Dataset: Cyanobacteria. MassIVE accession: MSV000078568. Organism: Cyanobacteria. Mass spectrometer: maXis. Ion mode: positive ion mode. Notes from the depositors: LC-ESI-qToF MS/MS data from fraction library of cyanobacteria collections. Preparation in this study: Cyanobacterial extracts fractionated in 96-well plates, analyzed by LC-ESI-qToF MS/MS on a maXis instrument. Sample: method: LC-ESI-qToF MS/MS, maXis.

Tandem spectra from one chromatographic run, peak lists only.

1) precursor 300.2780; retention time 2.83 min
140.1436[10],
141.1448[3],
189.0237[2],
209.1549[2],
220.1003[5],
236.1782[3],
257.1128[3],
263.0604[3],
263.7310[5],
275.1960[2],
285.0938[3],
291.8365[3],
298.3083[3],
300.2778[100]

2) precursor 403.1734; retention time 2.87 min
157.0566[6],
216.0797[6],
269.1239[6],
299.1186[7],
305.0881[6],
367.1514[15],
369.1241[10],
369.1660[16],
371.1461[20],
383.1422[9],
385.1599[11],
387.1802[11],
401.1551[25],
403.1745[100]

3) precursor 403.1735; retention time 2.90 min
271.0943[7],
297.1154[6],
299.1281[9],
315.1180[6],
357.1614[6],
367.1558[6],
369.1319[8],
371.1459[23],
373.1560[7],
383.1505[12],
385.2049[9],
387.1320[9],
401.1557[30],
403.1726[100]

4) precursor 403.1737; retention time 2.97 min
261.1071[10],
269.1160[8],
287.0923[8],
299.1225[9],
353.1313[8],
361.0744[8],
367.1501[9],
369.1310[9],
369.1693[15],
371.1421[18],
385.1646[17],
387.1763[14],
401.1569[27],
403.1727[100]

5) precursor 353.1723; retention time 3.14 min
125.0965[10],
135.0794[10],
143.0849[10],
197.0986[11],
232.1219[11],
262.0482[10],
273.1960[11],
301.1549[13],
325.1749[10],
333.1949[11],
340.8238[11],
351.1659[12],
351.2141[33],
353.1740[100]

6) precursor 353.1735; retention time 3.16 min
117.0761[14],
155.0526[10],
185.1391[11],
209.0519[10],
211.1087[11],
219.0831[10],
227.1482[11],
241.1098[11],
288.0916[11],
299.2613[13],
336.1839[11],
351.1557[17],
351.2102[25],
353.1732[100]

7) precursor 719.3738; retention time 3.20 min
109.1020[11],
300.1395[7],
337.1406[16],
338.1461[8],
339.1561[35],
353.1750[15],
357.1592[9],
357.1828[10],
369.1659[28],
370.1671[12],
371.1830[100],
372.1870[23],
373.1970[37],
389.2002[11]

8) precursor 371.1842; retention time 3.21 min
189.0529[3],
284.1351[2],
313.1390[2],
337.1405[10],
337.1725[3],
338.1455[4],
339.1562[39],
340.1590[10],
341.1713[6],
353.1732[9],
354.1788[5],
355.1889[3],
369.1669[14],
371.1823[100]

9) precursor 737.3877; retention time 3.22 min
191.0669[18],
301.1367[11],
339.1591[26],
355.1479[14],
357.1683[36],
369.1649[16],
371.1816[60],
372.1872[19],
373.1926[13],
387.1777[20],
388.1675[11],
389.1915[100],
390.1974[40],
391.1942[16]

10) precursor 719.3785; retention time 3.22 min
270.1214[4],
337.1411[12],
338.1408[7],
339.1566[39],
340.1584[7],
341.1640[6],
353.1729[8],
369.1647[42],
370.1691[11],
371.1827[100],
372.1861[25],
373.1950[26],
374.1953[4],
389.1946[8]

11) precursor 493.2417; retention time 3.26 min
166.0575[4],
301.1434[10],
335.1486[5],
361.1623[41],
362.1650[9],
389.1946[6],
401.1897[5],
406.1868[5],
415.2056[6],
459.2358[6],
461.2152[9],
475.2169[5],
476.2436[6],
493.2409[100]

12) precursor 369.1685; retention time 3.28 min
105.0698[2],
187.0374[2],
253.1185[2],
271.0977[2],
282.1212[6],
284.1363[5],
313.1354[2],
337.1420[52],
338.1437[10],
339.1563[8],
351.1552[3],
352.1646[6],
353.1703[4],
369.1675[100]

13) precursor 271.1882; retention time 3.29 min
155.0879[8],
156.0917[10],
165.0708[6],
165.0964[6],
183.1164[10],
184.1116[6],
199.1451[6],
207.1113[7],
213.1264[7],
219.1141[7],
227.1490[13],
237.1239[7],
253.1206[9],
271.1890[100]

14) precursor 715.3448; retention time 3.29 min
187.0371[6],
282.1239[11],
297.1170[4],
335.1575[5],
337.1417[54],
338.1432[17],
339.1542[5],
351.1515[3],
369.1690[100],
370.1700[31],
371.1818[49],
372.1855[6],
405.4482[3],
715.3450[6]

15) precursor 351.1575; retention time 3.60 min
129.0979[8],
142.0770[9],
143.0894[8],
147.1134[9],
165.1115[9],
189.0893[10],
201.1311[10],
205.1080[8],
258.0806[9],
284.1122[9],
321.9521[10],
346.3199[8],
349.1955[16],
351.1584[100]

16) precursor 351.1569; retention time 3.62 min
108.0922[9],
122.1081[8],
131.0866[9],
163.0721[9],
165.0605[10],
178.0960[9],
203.1461[11],
241.1316[10],
279.1559[9],
285.1838[9],
307.0550[9],
331.1969[14],
349.1950[13],
351.1564[100]

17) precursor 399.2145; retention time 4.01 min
96.0448[9],
107.9659[8],
159.0835[8],
164.0239[9],
249.0957[9],
289.0991[10],
290.0983[9],
309.1824[13],
338.0329[9],
351.1519[9],
355.1914[12],
357.9763[9],
397.1986[20],
399.2150[100]

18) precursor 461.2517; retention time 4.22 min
285.1398[12],
291.1164[12],
301.1702[10],
309.1425[11],
315.2143[10],
369.1983[16],
374.2040[11],
379.2157[9],
383.2220[23],
387.2262[10],
429.2267[32],
430.2249[13],
443.2405[24],
461.2523[100]

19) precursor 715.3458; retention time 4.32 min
194.0449[6],
209.0891[5],
355.2174[5],
401.1665[6],
427.1510[5],
461.2523[6],
613.2730[8],
625.2618[5],
651.2921[6],
683.3114[8],
684.3221[5],
685.3222[6],
707.2052[5],
715.3421[100]

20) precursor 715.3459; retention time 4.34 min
311.1485[5],
473.1946[5],
527.2233[3],
609.3166[4],
626.2767[5],
651.2881[6],
657.2758[4],
665.3078[10],
666.3124[6],
667.3127[5],
683.3135[13],
684.3192[6],
697.3343[4],
715.3415[100]

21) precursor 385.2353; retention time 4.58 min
119.0879[6],
165.0656[7],
168.0606[7],
179.0640[6],
209.1498[7],
215.1446[8],
246.1049[8],
281.0878[6],
285.1332[9],
295.2431[10],
323.2214[9],
356.1599[7],
359.1221[7],
385.2355[100]

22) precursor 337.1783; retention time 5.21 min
115.9589[5],
121.1006[4],
141.0257[4],
191.1366[4],
194.1060[4],
215.0628[4],
261.1432[4],
288.1574[4],
291.1976[4],
299.1993[4],
308.1997[5],
313.1728[4],
328.1312[5],
337.1764[100]

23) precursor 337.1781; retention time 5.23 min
121.0284[5],
137.0690[3],
159.1162[3],
209.1153[3],
229.1656[3],
248.1231[3],
251.0896[3],
252.1016[3],
263.1930[3],
283.0802[4],
284.0656[3],
290.1934[3],
298.0645[3],
337.1782[100]

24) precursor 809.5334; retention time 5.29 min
277.1310[13],
299.1821[11],
334.3107[11],
337.1781[100],
338.1803[40],
339.1879[10],
342.1842[11],
353.1538[16],
379.1651[10],
499.0749[10],
580.7236[10],
632.1260[12],
686.8185[12],
737.7184[10]

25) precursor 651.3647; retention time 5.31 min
146.1074[8],
243.1506[8],
307.2046[9],
337.0945[9],
337.1772[100],
338.1837[24],
359.2086[10],
381.2027[9],
427.1635[8],
486.9397[9],
507.5718[8],
571.3608[8],
619.7569[8],
633.0018[8]

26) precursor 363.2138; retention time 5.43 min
131.0874[8],
142.0367[5],
175.1597[7],
182.0673[6],
226.9501[7],
243.0854[6],
287.3183[8],
296.0368[5],
314.1329[6],
340.0850[5],
340.6541[7],
360.2252[9],
361.2355[21],
363.2134[100]

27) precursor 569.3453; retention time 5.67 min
226.9551[15],
312.6850[10],
362.9366[11],
422.2760[10],
423.2801[13],
451.2877[10],
467.2780[12],
481.2872[29],
482.3011[36],
483.3004[21],
499.2968[14],
514.2882[11],
567.3264[16],
569.3431[100]

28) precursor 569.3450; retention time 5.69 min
98.9771[13],
158.9631[13],
241.1224[7],
362.2597[11],
464.2852[10],
468.2754[9],
469.7425[7],
481.2865[42],
482.0076[8],
482.2984[33],
483.3006[9],
521.3173[8],
522.3138[9],
569.3436[100]

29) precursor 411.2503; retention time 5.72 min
87.8836[5],
95.0837[4],
173.1350[5],
227.1364[5],
262.0806[5],
295.2605[5],
300.2505[4],
301.1306[6],
308.1686[4],
311.2291[5],
335.2280[5],
375.2848[4],
409.2882[11],
411.2489[100]

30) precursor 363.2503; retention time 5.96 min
141.0849[7],
154.0926[8],
161.1234[9],
175.1072[8],
183.0275[9],
226.9534[23],
253.1994[8],
299.2006[11],
317.1317[9],
321.9346[8],
336.1657[8],
360.2508[9],
361.2346[31],
363.2494[100]

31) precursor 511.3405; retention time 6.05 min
119.0852[14],
153.0861[9],
161.1334[24],
217.1635[8],
233.1202[10],
274.1536[8],
365.2871[10],
383.2907[26],
384.2952[11],
423.2886[26],
424.2928[19],
425.3044[11],
509.3014[10],
511.3395[100]

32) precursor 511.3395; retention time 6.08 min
161.1324[10],
243.1715[8],
383.2921[22],
384.2904[9],
394.2838[9],
409.2649[10],
423.2876[52],
424.2927[19],
441.2876[9],
442.2953[8],
453.1822[13],
493.3265[9],
494.3229[8],
511.3410[100]

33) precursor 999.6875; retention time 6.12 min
187.0750[11],
190.0979[9],
295.2363[9],
335.2321[10],
351.1519[10],
383.2894[10],
394.2868[12],
409.2698[13],
423.2879[43],
424.2926[13],
511.3406[100],
512.3414[64],
513.3491[11],
999.6937[10]

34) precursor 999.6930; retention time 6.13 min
133.1064[5],
383.2943[8],
394.2829[6],
423.2838[14],
424.2931[6],
493.3365[8],
494.3360[6],
511.3387[100],
512.3406[41],
512.6921[6],
513.3434[15],
645.3500[5],
958.8881[5],
999.6789[16]

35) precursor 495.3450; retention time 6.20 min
124.0843[5],
172.9672[6],
283.2006[4],
288.9603[6],
339.2708[4],
359.0088[4],
383.3118[4],
385.3134[4],
435.4219[4],
438.3448[5],
453.3362[8],
478.3175[5],
493.3224[13],
495.3440[100]

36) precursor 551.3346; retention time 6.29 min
110.1045[6],
133.1065[6],
189.0814[5],
193.9704[5],
269.2298[6],
380.2696[7],
409.2830[7],
423.2904[7],
472.1656[7],
503.2728[10],
511.3392[100],
512.3360[22],
512.4200[5],
530.3667[5]

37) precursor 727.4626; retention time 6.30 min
109.0980[7],
216.1236[5],
243.1104[5],
358.2061[5],
367.1169[6],
371.1932[6],
383.2950[6],
420.2157[7],
457.1923[5],
482.3026[5],
592.1997[6],
595.3521[6],
647.3488[6],
727.4584[100]

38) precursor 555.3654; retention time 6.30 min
157.1015[11],
191.1531[9],
423.2896[10],
424.2932[9],
425.3146[13],
453.2962[14],
467.3117[10],
468.3185[19],
481.2871[16],
511.3401[100],
512.3415[48],
513.3513[18],
552.3543[16],
555.3654[23]

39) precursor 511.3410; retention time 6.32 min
137.1334[2],
161.1310[2],
163.1124[2],
380.2705[2],
383.2904[3],
394.2801[3],
409.2733[2],
423.2857[32],
424.2944[13],
425.2966[5],
441.2968[3],
493.3253[3],
509.3239[2],
511.3386[100]

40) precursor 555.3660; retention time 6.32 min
131.0978[9],
409.2688[12],
423.2943[13],
424.2855[10],
425.2939[15],
453.3013[9],
467.3119[30],
468.3126[13],
493.3314[13],
511.3397[100],
512.3399[93],
513.3412[23],
553.3515[18],
555.3582[41]

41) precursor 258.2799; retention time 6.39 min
149.0669[5],
180.0081[5],
188.9827[5],
189.1638[5],
204.0946[5],
220.1006[5],
220.2187[5],
222.9146[5],
227.1362[5],
240.2669[5],
242.0533[6],
256.2677[10],
256.2958[8],
258.2773[100]

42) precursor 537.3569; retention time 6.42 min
105.0716[7],
159.1210[7],
183.0300[7],
189.0893[8],
253.1010[7],
265.1142[7],
357.1859[7],
412.1801[7],
490.1555[7],
493.3299[10],
495.3486[21],
512.3495[7],
535.3320[10],
537.3550[100]

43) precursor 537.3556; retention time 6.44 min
146.1219[1],
165.9541[1],
210.1008[1],
235.0876[1],
315.8889[1],
359.1335[1],
423.2841[1],
431.2667[1],
484.6810[1],
495.3465[3],
512.8456[1],
534.3511[2],
535.3323[1],
537.3544[100]

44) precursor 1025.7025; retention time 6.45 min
123.0777[6],
261.1180[7],
357.1185[6],
382.2856[10],
423.2846[8],
455.3559[6],
511.3424[19],
512.3490[6],
513.3344[6],
515.1198[6],
537.3555[100],
538.3606[40],
539.3659[26],
551.3416[7]

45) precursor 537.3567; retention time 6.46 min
438.3507[1],
521.3370[1],
525.8407[1],
534.3484[1],
535.8483[1],
537.3558[100]

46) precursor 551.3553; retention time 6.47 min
118.9355[3],
145.1107[3],
171.0565[5],
304.1461[3],
315.1793[3],
423.2784[5],
425.2189[6],
465.2352[4],
467.3117[8],
481.3615[3],
511.3377[35],
512.3394[17],
534.3557[3],
551.3538[100]

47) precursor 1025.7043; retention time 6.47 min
423.2791[2],
511.3369[11],
512.3442[5],
513.3416[4],
537.3549[100],
537.5159[2],
538.3590[29],
539.3585[9],
540.3595[5],
553.3198[3],
578.3806[3],
1023.5528[2],
1025.7029[3]

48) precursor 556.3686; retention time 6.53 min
385.3073[7],
437.3409[8],
467.3137[100],
468.3186[45],
469.3186[13],
481.3627[14],
485.3301[8],
495.3415[16],
496.3441[8],
511.3362[11],
537.3525[12],
553.3489[48],
554.3560[23],
556.3680[42]

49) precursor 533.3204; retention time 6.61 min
106.0697[44],
110.1045[46],
173.1349[90],
183.1136[43],
257.1289[70],
316.1506[55],
327.2055[50],
378.1199[50],
385.3219[43],
442.0339[47],
493.3225[47],
495.3495[100],
496.3412[47],
530.3282[47]

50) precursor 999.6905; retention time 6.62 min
293.2220[8],
317.1139[9],
380.2514[9],
381.2776[14],
382.2837[11],
383.2769[10],
399.2903[15],
453.0482[10],
481.3127[8],
511.3406[100],
512.3402[21],
537.3553[24],
975.1782[8],
999.6874[13]

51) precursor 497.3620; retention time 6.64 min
93.0681[9],
131.0863[12],
145.0998[13],
147.1177[8],
175.1121[8],
187.1101[9],
233.1837[8],
266.1973[8],
365.2918[9],
437.3399[100],
439.3438[13],
441.2926[19],
494.5709[16],
495.3430[15]

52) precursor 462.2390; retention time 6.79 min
169.0969[2],
183.0194[2],
226.8515[3],
289.1501[3],
341.1029[2],
372.2027[3],
392.3072[3],
421.2692[2],
423.2846[4],
424.1992[2],
459.2376[2],
459.3162[4],
459.3853[3],
462.2383[100]

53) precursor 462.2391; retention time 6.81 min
179.0484[1],
223.1469[1],
300.1646[1],
316.2272[1],
317.2385[1],
329.1855[1],
334.8538[1],
369.8377[1],
423.2969[2],
425.3400[1],
441.4113[1],
457.3701[1],
460.2014[1],
462.2403[100]

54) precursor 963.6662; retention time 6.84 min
165.0657[7],
203.1037[8],
354.9181[8],
493.2457[9],
493.3283[100],
494.3292[21],
495.3467[24],
496.3529[15],
497.3617[24],
537.2940[8],
583.3557[9],
639.2525[8],
746.1656[7],
764.1315[7]

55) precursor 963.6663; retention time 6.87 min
151.0687[7],
239.9308[8],
371.1358[8],
493.3281[100],
494.3334[32],
494.5678[8],
495.3388[33],
496.3430[14],
510.2841[8],
523.2281[7],
537.3501[9],
566.9596[8],
701.7701[7],
961.9910[8]

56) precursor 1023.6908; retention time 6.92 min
379.2542[4],
436.3207[6],
465.2951[37],
466.3039[18],
467.3085[6],
468.3135[4],
493.3256[31],
494.3296[9],
537.3461[5],
551.3351[13],
552.3362[7],
553.3500[100],
554.3498[35],
555.3547[12]

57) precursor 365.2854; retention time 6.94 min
107.0846[17],
131.0835[13],
145.0987[10],
149.0936[10],
149.1325[10],
159.1169[16],
161.1308[9],
200.1585[9],
201.1622[16],
255.1711[9],
347.2780[16],
349.2894[13],
363.2651[10],
365.2823[100]

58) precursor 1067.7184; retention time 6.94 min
465.2968[15],
466.3012[8],
535.3378[4],
537.3547[100],
538.3578[36],
539.3610[7],
551.3372[4],
552.3403[2],
553.3494[32],
554.3519[8],
555.3536[3]

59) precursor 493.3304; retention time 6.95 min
111.0881[10],
133.1029[11],
145.0993[17],
146.1098[9],
171.1137[11],
175.1585[11],
177.1064[9],
181.9518[10],
311.2365[12],
399.2838[9],
419.3285[9],
435.3201[24],
437.3409[14],
493.3236[100]

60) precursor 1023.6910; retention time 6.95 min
422.2807[5],
423.2869[6],
465.2971[29],
466.3015[25],
482.2910[5],
493.3279[18],
494.3287[9],
495.3405[6],
537.3500[9],
551.3336[8],
552.3388[6],
553.3484[100],
554.3549[37],
555.3475[15]

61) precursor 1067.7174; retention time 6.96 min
465.2966[12],
466.3015[6],
535.3397[4],
537.3552[100],
538.3586[37],
539.3600[8],
551.3335[5],
553.3488[29],
554.3534[11]

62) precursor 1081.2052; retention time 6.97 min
465.2978[27],
466.3016[12],
467.3065[2],
551.3361[3],
553.3511[100],
554.3539[34],
555.3577[4]

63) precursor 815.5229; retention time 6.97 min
286.3088[14],
383.2957[21],
384.2991[13],
465.2999[36],
466.2985[22],
481.2525[16],
541.2835[11],
546.2771[8],
550.3453[8],
553.3512[100],
554.3547[44],
555.3622[11],
559.2965[17],
560.2978[8]

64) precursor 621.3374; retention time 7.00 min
187.1457[10],
232.1275[11],
352.6563[10],
363.2674[11],
381.2415[11],
414.2312[9],
465.2963[77],
466.3047[17],
553.3524[100],
554.3506[51],
575.3255[26],
576.3349[21],
606.3383[9],
619.4422[31]

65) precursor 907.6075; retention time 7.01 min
181.1661[8],
184.0810[10],
298.0161[8],
312.1008[7],
387.2496[8],
390.2595[9],
396.9009[14],
426.8098[8],
465.2981[100],
466.3047[39],
467.3136[17],
468.3123[10],
553.3350[8],
577.2800[8]

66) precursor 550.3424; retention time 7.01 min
363.2671[9],
364.2708[8],
365.2833[6],
381.2727[7],
383.2985[23],
384.3005[10],
422.2767[7],
451.2788[12],
452.2874[8],
465.2977[100],
466.3037[36],
483.3130[7],
498.2909[10],
535.3389[8]

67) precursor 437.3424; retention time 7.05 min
109.0710[12],
109.1023[18],
121.0655[14],
135.1146[15],
145.0987[16],
159.1140[15],
201.1662[17],
203.1382[19],
227.1331[12],
265.1239[13],
311.2371[14],
313.2542[22],
419.3193[31],
437.3393[100]

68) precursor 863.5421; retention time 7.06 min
241.1932[4],
324.7976[4],
345.2397[5],
349.1770[47],
350.1777[12],
350.2627[5],
415.9912[4],
465.2910[3],
537.3539[100],
538.3571[42],
538.4841[4],
539.3575[5],
553.3557[4],
863.5492[3]

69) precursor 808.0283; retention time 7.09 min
365.2826[10],
383.2975[11],
465.2960[35],
466.3024[34],
483.3143[8],
537.3533[92],
538.3580[54],
539.3647[11],
553.3481[100],
554.3527[44],
555.3531[9],
559.2831[9],
613.3344[9],
808.0275[9]

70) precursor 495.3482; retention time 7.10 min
107.0824[22],
145.0996[37],
159.1182[35],
173.1331[20],
231.1743[44],
313.2511[22],
339.2645[29],
399.2882[21],
417.3122[22],
435.3241[91],
436.3315[29],
437.3358[88],
493.3301[24],
495.3441[100]

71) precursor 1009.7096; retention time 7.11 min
363.2675[4],
422.2780[3],
423.2801[3],
451.2766[4],
465.2973[26],
466.3026[16],
467.3041[3],
479.3502[4],
483.3079[3],
551.3353[5],
553.3491[100],
554.3518[31],
555.3519[7],
779.0257[3]

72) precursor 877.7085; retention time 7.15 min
201.1622[2],
215.1784[2],
227.1779[3],
231.1764[2],
295.2394[4],
311.2351[3],
313.2518[22],
314.2551[8],
341.2814[2],
421.3443[4],
439.3569[100],
440.3604[28],
441.3634[6]

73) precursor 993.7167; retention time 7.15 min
465.2986[7],
466.3007[4],
479.3477[5],
480.3506[2],
523.3492[2],
535.3396[8],
536.3376[5],
537.3547[100],
538.3586[37],
539.3591[11],
553.3497[13],
554.3495[3],
555.3523[3],
559.3244[3]

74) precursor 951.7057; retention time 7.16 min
109.1013[25],
313.2504[18],
314.2556[15],
383.2990[14],
421.3463[50],
479.3515[100],
480.3515[45],
491.3099[17],
493.3272[95],
494.3344[40],
495.3417[48],
496.3460[22],
497.3554[20],
949.6915[21]

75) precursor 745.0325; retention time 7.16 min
286.3080[6],
287.3250[6],
439.3544[9],
465.2976[26],
466.3035[23],
479.3503[100],
480.3493[32],
481.3581[6],
493.3287[6],
537.3554[14],
553.3489[65],
554.3533[21],
555.3588[10],
741.5312[5]

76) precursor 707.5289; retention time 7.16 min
185.1335[6],
243.2189[8],
285.1464[6],
363.2409[6],
439.3608[10],
477.2471[5],
479.3489[100],
479.8434[13],
480.3506[34],
481.3559[10],
489.3229[6],
535.3340[6],
553.3646[5],
704.5184[5]

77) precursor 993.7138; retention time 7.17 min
465.2937[6],
466.3035[3],
479.3469[5],
480.3487[4],
535.3362[8],
536.3453[4],
537.3557[100],
538.3588[34],
539.3611[9],
541.3159[5],
551.3393[4],
553.3480[18],
554.3517[9],
555.3560[2]

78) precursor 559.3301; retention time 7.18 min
54.0237[11],
109.1068[10],
188.1572[13],
204.0632[12],
215.1795[13],
231.0523[12],
383.2879[14],
410.3195[11],
468.3063[10],
479.3479[100],
480.3512[38],
556.3997[27],
557.3697[13],
557.4008[30]

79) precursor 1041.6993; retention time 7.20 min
465.2988[45],
466.3001[19],
467.3034[12],
479.3591[15],
509.3080[11],
511.3423[16],
512.3431[13],
523.3339[12],
537.3669[12],
538.3540[11],
551.3423[22],
553.3481[100],
554.3519[37],
621.3371[13]

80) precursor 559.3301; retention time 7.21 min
109.0731[11],
109.1022[11],
159.1202[14],
163.1483[10],
213.1669[10],
381.2496[10],
383.2980[24],
437.3513[10],
479.2541[10],
479.3501[100],
480.3526[40],
481.3499[16],
556.3994[35],
557.4045[49]

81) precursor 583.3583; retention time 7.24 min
109.1022[13],
150.1381[10],
369.2823[9],
439.3473[8],
465.2987[100],
466.3006[36],
513.3197[12],
523.3090[18],
541.3257[11],
542.3311[10],
553.3524[13],
559.3290[38],
560.3316[14],
583.3555[35]

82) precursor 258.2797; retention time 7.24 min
109.1001[7],
133.1064[9],
134.1048[7],
139.1013[7],
157.0790[6],
157.1289[14],
189.1605[7],
203.1488[7],
219.0948[7],
231.9972[8],
235.0875[7],
239.1803[9],
241.1933[7],
258.2802[100]

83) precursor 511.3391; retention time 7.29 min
109.1001[14],
133.1000[18],
161.1312[17],
217.1565[23],
365.2804[14],
377.2823[17],
383.2960[25],
395.2932[20],
435.3290[21],
455.3145[74],
456.3173[39],
495.3475[28],
509.3203[35],
511.3377[100]

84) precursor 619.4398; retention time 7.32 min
150.0209[9],
243.1941[11],
270.1479[10],
437.0722[10],
465.3011[17],
489.2482[9],
509.3266[9],
511.3383[15],
519.7553[12],
553.3434[56],
554.3553[14],
576.3813[9],
601.5352[11],
619.4406[100]

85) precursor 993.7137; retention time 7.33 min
345.1949[9],
405.2713[5],
424.2561[6],
479.3503[8],
480.3558[6],
535.3347[16],
537.3540[100],
538.3551[40],
539.3512[11],
541.3150[18],
553.3423[8],
554.3588[6],
559.3302[15],
577.3502[6]

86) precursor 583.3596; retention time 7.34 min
184.1222[14],
351.2026[23],
465.3010[37],
466.3045[26],
467.3076[16],
505.3029[22],
523.3113[25],
524.3177[13],
541.3249[51],
542.3249[16],
559.3316[100],
560.3261[45],
561.3391[26],
577.3378[20]

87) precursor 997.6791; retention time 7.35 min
219.0998[11],
374.1960[10],
465.2862[11],
479.3499[33],
537.3549[100],
538.3571[54],
539.3625[17],
541.3123[50],
542.3218[21],
547.3301[14],
548.3340[10],
559.3326[34],
577.3504[9],
997.6853[23]

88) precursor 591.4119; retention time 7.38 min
105.0676[8],
135.0529[17],
135.0723[9],
161.1299[10],
314.8779[8],
384.1737[9],
479.3484[100],
480.3512[35],
481.3544[8],
511.3098[8],
511.3513[10],
520.3848[9],
553.3423[17],
589.4024[13]

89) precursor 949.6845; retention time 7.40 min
447.2461[9],
479.3484[93],
480.3506[32],
491.3132[48],
492.3148[20],
493.3278[100],
494.3286[18],
495.3441[38],
496.3455[10],
511.3398[11],
527.2739[8],
723.0093[10],
947.6810[8],
949.6975[15]

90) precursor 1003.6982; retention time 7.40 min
479.3482[100],
480.3521[34],
481.3600[10],
537.3542[12],
541.3046[8],
547.3337[88],
548.3373[35],
549.3395[13],
551.3345[32],
552.3328[11],
553.3502[25],
615.3274[8],
935.7073[14],
936.7175[8]

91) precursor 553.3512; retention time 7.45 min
63.8889[13],
125.0239[9],
148.1304[11],
217.1606[16],
461.3253[11],
465.2928[18],
466.3054[10],
478.3072[12],
479.3516[100],
483.3102[15],
511.3471[11],
521.3259[24],
551.3085[14],
553.3509[80]
